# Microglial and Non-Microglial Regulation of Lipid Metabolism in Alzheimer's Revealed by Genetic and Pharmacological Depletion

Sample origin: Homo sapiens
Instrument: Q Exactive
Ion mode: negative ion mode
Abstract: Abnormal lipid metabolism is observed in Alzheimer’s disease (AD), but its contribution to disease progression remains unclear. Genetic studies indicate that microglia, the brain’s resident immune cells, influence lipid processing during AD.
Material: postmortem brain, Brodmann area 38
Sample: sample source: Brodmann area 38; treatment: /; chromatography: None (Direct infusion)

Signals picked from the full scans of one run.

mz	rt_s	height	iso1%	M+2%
562.515	126	1.6e5	42	-
822.522	126	1.5e5	-	-
772.542	126	1.5e5	29	-
722.447	126	1.4e5	-	-
595.883	126	1.4e5	-	-
745.496	126	1.4e5	-	-
564.274	126	1.3e5	-	-
710.966	126	1.3e5	-	-
618.373	126	1.2e5	-	-
765.561	126	1.2e5	45	-
798.530	126	1.2e5	-	-
678.459	126	1.1e5	-	-
819.511	126	1.0e5	-	-
905.510	126	1.0e5	-	-
863.603	126	8.5e4	-	-
607.467	127	1.0e5	-	-
669.452	128	9.4e4	-	-
780.524	132	1.3e5	-	-
859.521	132	2.7e5	-	-
879.599	132	1.2e5	-	-
819.530	132	9.4e4	-	-
916.647	133	8.8e5	59	16
747.511	133	7.6e5	-	-
891.635	133	6.6e5	24	-
864.564	133	4.7e5	-	-
725.989	133	4.5e5	-	-
713.487	133	4.2e5	-	-
825.541	133	3.7e5	-	-
832.506	133	3.6e5	-	-
887.602	133	2.9e5	-	-
914.631	133	2.4e5	-	-
820.506	133	2.4e5	51	-
908.633	133	2.1e5	-	-
933.645	133	2.1e5	-	-
865.495	133	2.0e5	60	-
843.588	133	1.9e5	-	-
921.645	133	1.7e5	-	-
786.559	133	1.6e5	-	-
769.496	133	1.6e5	-	-
982.835	133	1.6e5	-	-
759.530	133	1.5e5	-	-
801.540	133	1.4e5	-	-
594.875	133	1.4e5	-	-
919.629	133	1.4e5	-	-
775.525	133	1.3e5	-	-
603.507	133	1.3e5	-	-
720.853	133	1.3e5	-	-
788.575	133	1.3e5	53	-
916.844	133	1.2e5	-	-
915.489	133	1.1e5	46	-
678.458	133	1.1e5	-	-
878.489	133	9.1e4	-	-
788.499	133	9.1e4	-	-
805.514	133	8.9e4	-	-
851.555	133	8.7e4	-	-
908.529	133	8.6e4	-	-
736.434	133	8.4e4	-	-
596.351	133	8.4e4	-	-
735.472	133	2.8e5	-	-
595.382	133	2.0e5	32	-
710.463	133	1.7e5	-	-
782.491	133	1.3e5	-	-
869.546	133	9.5e4	-	-
859.524	137	2.2e5	-	-
792.547	137	1.6e5	-	-
780.523	138	1.4e5	-	-
601.317	138	9.4e4	-	-
749.472	139	1.8e5	-	-
841.494	139	9.6e4	-	-
588.488	139	8.3e4	-	-
605.366	141	1.5e5	-	-
678.459	141	1.2e5	-	-
788.574	141	1.0e5	-	-
810.555	141	1.0e5	-	-
686.470	142	2.6e6	-	-
766.532	142	1.2e6	46	9
572.303	142	1.2e6	27	-
750.537	142	1.1e6	51	7
774.538	142	8.9e5	-	-
726.538	142	8.1e5	42	-
790.530	142	7.8e5	-	-
748.520	142	7.3e5	-	-
592.401	142	7.2e5	20	-
791.533	142	6.7e5	-	-
778.569	142	6.7e5	49	-
794.563	142	5.2e5	48	-
776.554	142	4.8e5	61	-
700.522	142	4.6e5	35	-
762.499	142	3.4e5	-	-
746.506	142	3.4e5	-	-
742.533	142	2.6e5	37	-
688.476	142	2.1e5	-	-
772.521	142	2.1e5	-	-
673.475	142	2.0e5	49	-
744.548	142	2.0e5	62	-
857.461	142	2.0e5	41	-
716.517	142	1.8e5	46	-
730.496	142	1.6e5	-	-
810.557	142	1.6e5	53	-
702.509	142	1.2e5	-	-
728.554	142	1.1e5	-	-
603.317	142	9.8e4	-	-
741.378	142	9.7e4	-	-
723.510	142	9.4e4	-	-
585.322	142	9.4e4	-	-
729.557	142	8.9e4	-	-
614.752	142	8.8e4	-	-
887.471	142	8.3e4	-	-
764.517	143	2.3e5	62	-
773.547	143	8.8e4	-	-
721.496	145	8.6e4	-	-
894.617	145	8.6e4	-	-
826.552	146	1.1e5	-	-
606.374	147	2.4e5	-	-
788.574	147	8.4e4	-	-
678.459	148	1.1e5	-	-
698.464	149	9.7e4	-	-
786.559	151	1.3e5	-	-
678.398	151	1.3e5	-	-
878.595	151	2.5e5	-	-
803.556	151	1.9e5	-	-
788.575	151	1.2e5	-	-
618.875	151	1.2e5	-	-
700.478	151	1.2e5	-	-
659.544	151	1.2e5	-	-
776.936	151	1.0e5	-	-
766.509	151	1.0e5	-	-
875.604	151	9.8e4	-	-
976.776	151	9.0e4	-	-
938.825	152	9.8e4	-	-
826.509	152	9.0e4	-	-
678.458	156	1.1e5	-	-
626.946	156	8.7e4	-	-
892.610	159	5.8e5	-	-
888.553	159	5.3e5	-	-
712.480	159	3.7e5	-	-
713.989	159	3.6e5	-	-
564.530	159	3.5e5	36	-
859.522	159	2.9e5	-	-
834.577	159	2.7e5	-	-
606.875	159	2.1e5	76	-
835.558	159	1.9e5	-	-
699.472	159	1.8e5	77	-
565.515	159	1.8e5	46	-
587.498	159	1.7e5	-	-
770.526	159	1.6e5	-	-
784.507	159	1.5e5	-	-
822.521	159	1.4e5	-	-
786.559	159	1.4e5	-	-
696.474	159	1.3e5	-	-
788.574	159	1.3e5	-	-
879.599	159	1.3e5	-	-
646.608	159	1.3e5	-	-
788.499	159	1.2e5	-	-
700.981	159	1.2e5	-	-
722.464	159	1.1e5	-	-
870.939	159	1.1e5	-	-
870.615	159	1.0e5	-	-
776.502	159	9.2e4	-	-
919.665	159	9.1e4	-	-
930.626	159	9.0e4	-	-
563.499	159	8.9e4	-	-
620.413	159	4.9e5	-	-
780.512	159	3.6e5	17	-
932.641	159	3.3e5	-	-
797.526	159	2.7e5	-	-
953.831	159	2.5e5	-	-
881.510	159	2.1e5	-	-
860.536	159	2.0e5	-	-
911.557	159	2.0e5	70	-
605.868	159	1.4e5	-	-
593.366	159	1.3e5	-	-
591.760	159	1.0e5	-	-
700.410	159	8.4e4	-	-
617.867	159	8.3e4	-	-
735.974	160	2.2e5	-	-
862.599	160	1.5e5	-	-
834.480	160	1.3e5	-	-
907.527	160	1.3e5	-	-
760.981	160	1.3e5	-	-
678.398	160	1.2e5	-	-
720.512	160	1.2e5	-	-
855.495	160	1.1e5	-	-
894.616	160	1.1e5	-	-
822.556	160	9.8e4	-	-
936.929	160	9.6e4	-	-
840.563	161	1.2e6	-	-
752.004	161	1.8e5	-	-
768.524	161	1.7e5	-	-
877.619	161	1.6e5	-	-
678.459	161	1.5e5	-	-
915.635	161	1.4e5	-	-
916.843	161	1.4e5	-	-
834.564	161	1.3e5	50	-
564.274	161	1.1e5	-	-
885.587	161	1.0e5	-	-
607.883	161	9.3e4	-	-
681.467	161	8.4e4	-	-
974.822	161	1.5e5	-	-
810.555	161	1.2e5	72	-
842.926	161	8.3e4	-	-
749.526	162	2.9e5	-	-
747.490	162	1.6e5	-	-
722.507	162	1.3e5	42	-
827.450	162	1.1e5	-	-
728.554	162	1.0e5	-	-
741.378	162	9.8e4	-	-
734.966	162	8.6e4	-	-
888.559	162	2.9e5	-	-
834.555	162	2.6e5	-	-
792.548	162	2.3e5	-	-
752.553	162	1.5e5	-	-
826.553	162	1.3e5	-	-
678.398	162	1.1e5	-	-
788.575	162	9.7e4	-	-
592.860	163	1.1e5	-	-
738.954	166	8.3e4	-	-
921.842	166	1.4e5	-	-
592.358	166	1.3e5	-	-
760.981	166	1.2e5	-	-
678.459	166	1.1e5	-	-
790.530	167	6.0e5	-	-
628.365	167	3.1e5	-	-
730.496	167	1.4e5	-	-
752.554	167	1.1e5	-	-
743.536	167	8.3e4	-	-
796.507	167	8.5e4	-	-
603.317	167	8.5e4	-	-
789.971	167	8.5e4	-	-
744.511	167	8.3e4	-	-
788.575	169	9.8e4	-	-
826.552	170	8.5e4	-	-
970.931	171	1.0e5	-	-
617.867	171	8.6e4	-	-
786.559	171	1.0e5	-	-
665.433	171	1.0e5	-	-
678.458	174	1.1e5	-	-
790.529	176	3.7e5	-	-
786.559	177	1.2e5	-	-
788.574	177	9.1e4	-	-
834.480	178	1.1e5	-	-
748.480	180	1.0e5	-	-
678.459	180	8.9e4	-	-
786.559	181	9.1e4	-	-
790.529	183	4.7e5	-	-
771.529	184	8.4e4	-	-
564.339	184	2.2e5	-	-
834.480	184	1.3e5	-	-
907.526	184	1.2e5	-	-
857.460	184	1.1e5	62	-
845.639	184	1.0e5	-	-
678.457	185	9.3e4	-	-
701.484	185	9.3e4	-	-
591.760	185	8.9e4	-	-
846.521	187	9.8e4	-	-
600.507	188	8.1e5	-	-
791.548	188	4.0e5	-	-
598.491	188	3.7e5	-	-
795.543	188	2.8e5	-	-
602.504	188	2.4e5	-	-
878.596	188	2.3e5	-	-
711.431	188	2.0e5	-	-
908.633	188	1.8e5	-	-
818.481	188	1.5e5	-	-
874.600	188	1.4e5	72	-
992.915	188	1.4e5	-	-
722.446	188	1.4e5	44	-
683.588	188	1.3e5	-	-
600.489	188	1.3e5	-	-
628.538	188	1.3e5	-	-
942.919	188	1.3e5	-	-
726.940	188	1.3e5	-	-
752.508	188	1.2e5	58	-
810.557	188	1.2e5	75	-
942.800	188	1.2e5	-	-
830.526	188	1.2e5	51	-
818.575	188	1.2e5	-	-
749.473	188	1.1e5	-	-
786.557	188	1.1e5	-	-
714.996	188	1.1e5	-	-
844.599	188	1.1e5	74	-
868.594	188	1.1e5	-	-
826.553	188	1.1e5	-	-
746.481	188	1.1e5	-	-
797.542	188	8.4e4	-	-
741.010	188	8.3e4	-	-
904.647	188	3.7e5	-	-
920.642	188	3.1e5	-	-
892.637	188	1.8e5	-	-
862.600	188	1.7e5	-	-
581.868	188	9.1e4	-	-
790.529	189	6.2e5	-	-
628.365	189	3.3e5	-	-
784.507	189	1.4e5	-	-
793.551	189	1.2e5	-	-
702.509	189	1.2e5	-	-
743.536	189	1.1e5	-	-
585.322	189	8.9e4	-	-
724.522	189	8.7e4	-	-
741.377	189	8.4e4	-	-
712.982	189	3.3e5	-	-
748.479	189	1.9e5	-	-
559.948	190	9.2e4	-	-
863.602	190	8.6e4	-	-
740.004	191	3.4e5	57	-
973.775	191	2.9e5	67	-
905.650	191	2.4e5	-	-
714.492	191	1.9e5	-	-
792.548	191	1.8e5	-	-
843.587	191	1.6e5	-	-
941.796	191	1.6e5	-	-
747.472	191	1.5e5	88	-
768.524	191	1.5e5	-	-
772.542	191	1.4e5	-	-
565.515	191	1.3e5	-	-
856.502	191	1.3e5	-	-
734.465	191	1.3e5	-	-
576.442	191	1.3e5	52	-
918.658	191	1.3e5	-	-
798.530	191	1.3e5	-	-
786.559	191	1.3e5	-	-
780.523	191	1.3e5	-	-
556.312	191	1.2e5	-	-
678.398	191	1.2e5	-	-
618.875	191	1.2e5	52	-
592.860	191	1.1e5	119	-
596.466	191	1.1e5	-	-
562.515	191	1.1e5	51	-
765.561	191	1.1e5	-	-
879.599	191	1.1e5	-	-
850.516	191	1.1e5	-	-
722.464	191	1.0e5	-	-
885.587	191	8.9e4	-	-
585.483	192	1.4e5	-	-
790.529	194	5.3e5	-	-
768.548	194	8.6e4	-	-
859.523	195	1.8e5	-	-
734.965	195	1.2e5	-	-
834.480	195	1.1e5	-	-
577.436	195	8.7e4	-	-
857.461	197	1.5e5	-	-
729.556	197	9.7e4	-	-
788.575	197	9.5e4	-	-
786.559	197	8.6e4	-	-
810.559	198	1.3e5	-	-
684.581	198	8.7e4	-	-
804.510	200	2.0e5	-	-
587.497	200	1.4e5	-	-
659.544	200	1.1e5	-	-
894.617	200	8.4e4	-	-
722.447	200	1.5e5	-	-
720.512	200	1.4e5	-	-
628.538	200	1.3e5	43	-
786.558	200	1.2e5	-	-
819.530	200	1.1e5	-	-
788.574	200	1.0e5	-	-
766.509	200	8.5e4	-	-
771.388	201	8.9e4	-	-
915.634	202	1.5e5	-	-
780.523	202	1.2e5	-	-
850.551	202	1.1e5	58	-
678.459	202	1.1e5	-	-
591.760	202	8.3e4	-	-
760.481	203	1.4e5	-	-
747.973	203	1.3e5	-	-
614.752	203	9.7e4	-	-
678.458	206	9.2e4	-	-
768.539	206	9.0e4	-	-
741.377	206	8.7e4	-	-
750.537	206	1.0e6	-	-
774.538	206	7.6e5	-	-
790.530	206	7.2e5	-	-
776.554	206	4.0e5	50	-
794.563	206	3.7e5	53	-
700.522	206	3.4e5	-	-
746.507	206	3.3e5	-	-
749.525	206	3.0e5	-	-
762.499	206	2.7e5	-	-
779.572	206	2.4e5	-	-
602.313	206	1.9e5	-	-
744.549	206	1.9e5	-	-
792.547	206	1.8e5	-	-
730.496	206	1.6e5	37	-
716.517	206	1.6e5	41	-
562.515	206	1.4e5	-	-
728.555	206	1.4e5	-	-
753.990	206	1.4e5	-	-
765.520	206	1.1e5	-	-
827.451	206	9.8e4	-	-
674.479	206	8.5e4	-	-
699.472	207	1.6e5	54	-
740.506	208	1.4e5	-	-
786.559	208	1.2e5	-	-
817.528	208	8.6e4	-	-
768.524	209	1.4e5	-	-
765.561	209	9.9e4	57	-
919.630	212	1.4e5	-	-
567.530	212	1.1e5	-	-
564.530	212	3.6e5	-	-
575.439	212	3.4e5	-	-
